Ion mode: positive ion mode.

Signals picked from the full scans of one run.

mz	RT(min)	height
236.070	0.12	3.6e4
236.073	0.24	3.8e4
265.146	0.26	5.1e4
295.119	0.26	3.4e4
203.223	0.27	5.9e5
129.139	0.27	1.3e5
112.111	0.29	8.3e4
146.164	0.30	7.4e4
239.966	0.30	2.8e4
110.008	0.31	2.4e5
128.019	0.31	1.6e5
223.990	0.31	5.6e4
123.040	0.31	4.4e4
257.979	0.31	4.3e4
198.941	0.31	4.1e4
260.010	0.31	3.7e4
111.009	0.31	3.0e4
112.005	0.31	2.8e4
243.002	0.31	2.7e4
243.999	0.31	2.6e4
130.085	0.32	2.4e5
147.111	0.32	6.1e4
84.080	0.32	2.7e4
207.051	0.33	1.8e5
191.077	0.33	1.3e5
223.026	0.33	1.3e5
343.029	0.33	1.2e5
359.003	0.33	9.7e4
304.895	0.33	4.4e4
320.870	0.33	4.1e4
327.052	0.33	4.1e4
494.978	0.33	2.6e4
258.900	0.33	1.7e5
122.924	0.33	1.5e5
478.838	0.33	1.3e5
242.926	0.33	1.2e5
462.866	0.33	1.2e5
394.877	0.33	9.7e4
410.852	0.33	8.1e4
190.911	0.33	7.2e4
206.886	0.33	7.2e4
494.813	0.33	6.5e4
546.827	0.33	5.3e4
446.889	0.33	5.2e4
378.902	0.33	4.6e4
216.014	0.33	4.4e4
530.853	0.33	4.4e4
614.816	0.33	4.2e4
219.083	0.33	3.7e4
598.838	0.33	3.6e4
226.952	0.33	3.1e4
578.941	0.33	3.1e4
682.804	0.33	3.1e4
426.824	0.33	3.0e4
630.789	0.33	3.0e4
276.872	0.33	2.7e4
750.791	0.33	2.6e4
158.963	0.33	2.5e4
235.059	0.34	1.2e5
231.988	0.34	2.5e4
239.921	0.34	3.4e4
201.933	0.35	5.3e4
296.066	0.35	2.7e4
175.119	0.35	8.4e5
203.054	0.35	1.2e5
206.055	0.35	6.9e4
156.076	0.35	4.1e4
169.985	0.35	3.7e4
158.092	0.35	2.9e4
110.070	0.35	2.8e4
184.074	0.36	9.0e5
104.106	0.36	8.7e5
130.050	0.36	2.2e5
291.131	0.36	4.6e4
258.110	0.36	3.8e4
332.960	0.36	2.6e4
162.113	0.36	1.4e6
148.060	0.36	6.8e4
219.047	0.36	6.0e4
489.118	0.36	3.2e4
159.076	0.36	2.9e4
118.086	0.37	2.0e5
98.984	0.37	1.9e5
365.107	0.37	6.6e4
381.081	0.37	3.9e4
132.077	0.38	1.2e6
203.150	0.38	2.9e5
465.056	0.38	1.4e5
449.080	0.38	1.3e5
146.117	0.38	9.1e4
287.246	0.38	8.2e4
90.053	0.38	4.5e4
332.097	0.38	4.3e4
274.093	0.38	2.9e4
527.161	0.38	2.9e4
427.099	0.38	3.9e5
134.118	0.38	2.0e5
116.071	0.38	1.4e5
298.053	0.38	3.1e4
144.102	0.39	1.1e5
345.215	0.39	2.6e4
160.133	0.40	1.8e5
348.072	0.40	4.5e4
188.127	0.40	3.7e4
361.185	0.40	2.6e4
204.123	0.41	1.4e6
204.380	0.41	2.6e4
136.930	0.43	2.6e4
177.957	0.44	1.0e5
214.919	0.52	1.0e6
84.960	0.52	9.4e5
186.924	0.52	2.2e5
298.044	0.52	1.1e5
279.096	0.52	6.9e4
316.055	0.52	4.2e4
88.953	0.52	2.7e4
160.133	0.53	3.0e4
113.036	0.54	8.1e4
203.142	0.55	2.9e4
112.050	0.55	2.5e4
219.020	0.55	1.5e5
174.992	0.55	1.4e5
110.012	0.55	3.6e4
170.012	0.55	2.8e4
169.037	0.56	1.1e5
237.027	0.56	3.6e4
201.007	0.56	3.4e4
152.003	0.56	3.1e4
226.961	0.56	2.8e4
188.023	0.56	2.7e4
110.976	0.56	2.5e4
113.964	0.56	3.5e4
204.125	0.57	1.2e6
123.056	0.57	6.4e5
133.032	0.58	1.2e5
150.059	0.58	5.1e4
265.023	0.59	2.7e4
137.048	0.60	3.5e6
138.048	0.60	2.9e5
159.030	0.60	2.0e5
220.999	0.60	1.6e5
119.035	0.60	9.0e4
137.318	0.60	7.9e4
110.035	0.60	3.2e4
205.021	0.60	2.4e4
193.003	0.60	2.4e4
153.041	0.68	3.7e5
348.072	0.69	1.9e5
136.062	0.69	3.1e4
130.050	0.69	2.8e4
248.152	0.74	1.2e5
202.180	0.77	1.0e5
206.048	0.79	2.9e4
152.058	0.83	9.1e4
261.057	0.84	3.1e4
267.059	0.85	7.3e4
329.028	0.85	4.4e4
136.077	0.87	2.8e5
165.054	0.87	1.9e5
182.081	0.87	1.8e5
123.044	0.87	1.1e5
119.049	0.87	8.8e4
147.044	0.87	7.7e4
95.050	0.87	3.0e4
91.054	0.87	2.6e4
266.033	0.87	2.9e4
230.187	0.89	7.0e4
189.007	0.92	5.3e4
248.152	0.95	1.1e5
176.038	0.98	4.6e4
132.102	1.01	6.6e4
216.056	1.01	5.5e4
86.097	1.01	3.2e4
214.919	1.02	1.0e6
84.960	1.02	9.3e5
186.924	1.02	2.2e5
344.878	1.02	1.9e5
298.044	1.02	1.0e5
213.985	1.02	5.1e4
316.055	1.02	4.1e4
241.980	1.02	3.5e4
88.953	1.02	2.9e4
307.084	1.05	4.5e5
326.057	1.05	1.3e5
613.159	1.05	7.7e4
345.032	1.05	4.6e4
484.116	1.05	3.6e4
136.062	1.25	3.9e4
268.103	1.26	1.2e5
158.027	1.29	2.8e4
141.959	1.30	3.1e4
218.142	1.30	5.2e4
110.008	1.35	3.0e4
236.070	1.38	2.9e4
152.056	1.48	4.4e4
137.047	1.48	3.9e5
291.070	1.49	2.9e5
559.150	1.49	5.6e4
307.045	1.50	9.4e4
214.919	1.52	8.9e5
84.960	1.52	8.8e5
344.878	1.52	1.7e5
232.929	1.52	1.0e5
238.886	1.52	9.4e4
298.043	1.52	9.3e4
279.094	1.52	5.3e4
316.054	1.52	3.7e4
214.091	1.53	7.4e4
236.070	1.57	3.1e4
195.066	1.63	2.8e4
212.092	1.63	2.8e4
173.078	1.67	1.3e5
236.070	1.71	2.7e4
143.998	1.75	1.2e5
346.034	1.87	2.9e4
355.039	1.87	2.6e4
630.083	1.87	2.6e4
112.050	1.88	2.5e4
152.057	1.88	4.2e4
153.041	1.88	3.1e4
354.030	1.88	2.6e4
120.082	1.91	2.7e6
166.086	1.91	4.7e5
103.055	1.91	4.5e5
95.050	1.91	5.7e4
250.038	1.91	5.2e4
118.065	1.91	4.9e4
120.336	1.91	4.0e4
149.060	1.91	3.3e4
369.111	1.91	2.8e4
320.098	1.93	9.5e4
367.150	1.94	3.8e4
488.235	1.97	3.3e4
250.093	1.97	2.9e4
364.875	2.01	7.2e4
214.919	2.02	1.0e6
84.960	2.02	9.1e5
186.924	2.02	2.0e5
344.878	2.02	1.8e5
232.929	2.02	1.1e5
298.044	2.02	8.1e4
279.096	2.02	6.1e4
241.980	2.02	3.9e4
316.054	2.02	3.1e4
88.952	2.02	2.6e4
125.987	2.03	1.7e5
217.107	2.11	9.8e5
230.141	2.13	1.0e5
384.116	2.14	1.0e5
232.154	2.18	4.6e4
207.110	2.20	2.7e4
232.157	2.22	4.3e5
297.169	2.22	1.0e5
417.244	2.22	4.9e4
365.213	2.23	9.2e4
302.195	2.24	3.7e4
391.231	2.26	8.1e4
261.133	2.30	1.4e5
229.155	2.33	2.5e4
485.359	2.33	4.8e4
243.184	2.33	2.8e4
188.071	2.34	1.2e6
146.060	2.34	1.8e5
118.066	2.34	9.4e4
205.098	2.34	5.2e4
170.060	2.34	3.8e4
159.092	2.34	2.6e4
734.300	2.37	3.4e4
386.630	2.37	3.2e4
692.047	2.40	2.8e4
437.261	2.40	3.7e4
305.158	2.44	6.9e4
155.155	2.45	2.5e4
143.998	2.46	6.1e4
174.022	2.50	2.6e4
214.919	2.52	1.2e6
84.960	2.52	9.7e5
186.924	2.52	2.2e5
344.879	2.52	2.1e5
232.929	2.52	1.2e5
298.044	2.52	7.5e4
279.096	2.52	6.6e4
213.985	2.52	5.2e4
316.054	2.52	2.7e4
510.582	2.53	6.3e4
130.160	2.55	2.9e4
349.183	2.56	6.1e4
327.202	2.56	2.5e4
246.170	2.60	3.8e4
652.804	2.61	8.1e4
316.212	2.62	2.8e5
310.201	2.64	7.4e5
254.138	2.64	2.6e4
246.170	2.64	2.6e4
393.208	2.66	3.8e4
388.254	2.66	2.5e4
543.616	2.69	3.9e4
617.362	2.69	3.8e4
777.884	2.70	4.2e4
777.633	2.70	2.5e4
758.970	2.71	4.1e4
759.170	2.71	3.4e4
758.774	2.71	2.9e4
432.278	2.75	2.8e4
437.235	2.75	2.8e4
599.389	2.76	4.0e4
397.227	2.78	6.5e4
565.604	2.86	5.7e4
393.202	2.88	1.6e5
393.452	2.88	1.4e5
523.934	2.88	8.2e4
520.803	2.88	3.3e4
459.482	2.99	2.5e4
214.919	3.02	1.1e6
84.960	3.02	1.0e6
186.924	3.02	2.1e5
344.879	3.02	2.0e5
232.930	3.02	1.2e5
298.044	3.02	5.9e4
97.992	3.05	4.4e4
520.268	3.06	5.1e4
726.339	3.11	6.0e4
470.761	3.12	4.4e4
239.088	3.16	2.7e4
182.191	3.17	1.2e5
241.105	3.18	5.9e4
142.976	3.18	2.9e4
430.243	3.21	3.9e4
358.204	3.23	1.4e6
206.118	3.23	3.9e4
339.047	3.26	3.8e4
450.040	3.26	3.1e4
299.109	3.30	3.0e4
285.131	3.32	2.7e4
705.147	3.33	1.6e5
705.310	3.33	1.3e5
846.070	3.33	1.2e5
845.963	3.33	1.2e5
846.271	3.33	7.1e4
939.960	3.33	6.5e4
705.473	3.33	6.1e4
939.848	3.33	6.0e4
185.114	3.33	4.9e4
939.746	3.33	4.5e4
940.186	3.33	3.9e4
940.295	3.33	2.4e4
769.245	3.33	1.6e5
769.430	3.33	1.1e5
650.975	3.33	6.8e4
651.132	3.33	5.8e4
769.611	3.33	4.0e4
651.289	3.33	2.9e4
651.059	3.34	6.5e4
846.469	3.34	2.9e4
723.799	3.47	2.8e4
834.999	3.47	3.2e4
214.919	3.52	1.0e6
84.960	3.52	8.8e5
344.879	3.52	1.8e5
232.930	3.52	1.2e5
298.045	3.52	5.4e4
279.095	3.52	5.2e4
171.148	3.54	3.6e4
218.212	3.55	1.3e5
695.883	3.60	7.6e4
476.908	3.60	4.0e4
714.856	3.60	3.0e4
707.373	3.60	2.7e4
646.576	3.63	4.8e4
646.325	3.63	3.1e4
914.094	3.77	2.6e4
385.146	3.79	3.1e4
688.553	3.96	1.1e5
841.562	3.96	6.4e4
946.506	3.96	5.9e4
688.823	3.96	3.0e4
760.585	3.96	2.5e4
841.339	3.96	1.2e5
658.788	3.96	6.1e4
757.557	3.96	5.7e4
688.692	3.97	7.8e4
890.949	3.97	7.0e4
723.192	3.97	2.4e4
721.293	3.97	1.1e5
890.888	3.97	8.2e4
890.656	3.97	8.1e4
721.577	3.97	3.6e4
723.055	3.97	2.4e4
722.161	4.01	4.2e4
934.320	4.01	3.9e4
214.919	4.01	9.6e5
84.960	4.01	8.2e5
232.929	4.01	1.0e5
794.325	4.02	6.0e4
934.496	4.02	3.5e4
992.522	4.02	2.8e4
890.888	4.03	3.1e4
471.184	4.21	5.9e4
246.244	4.27	1.3e5
929.127	4.27	2.5e4
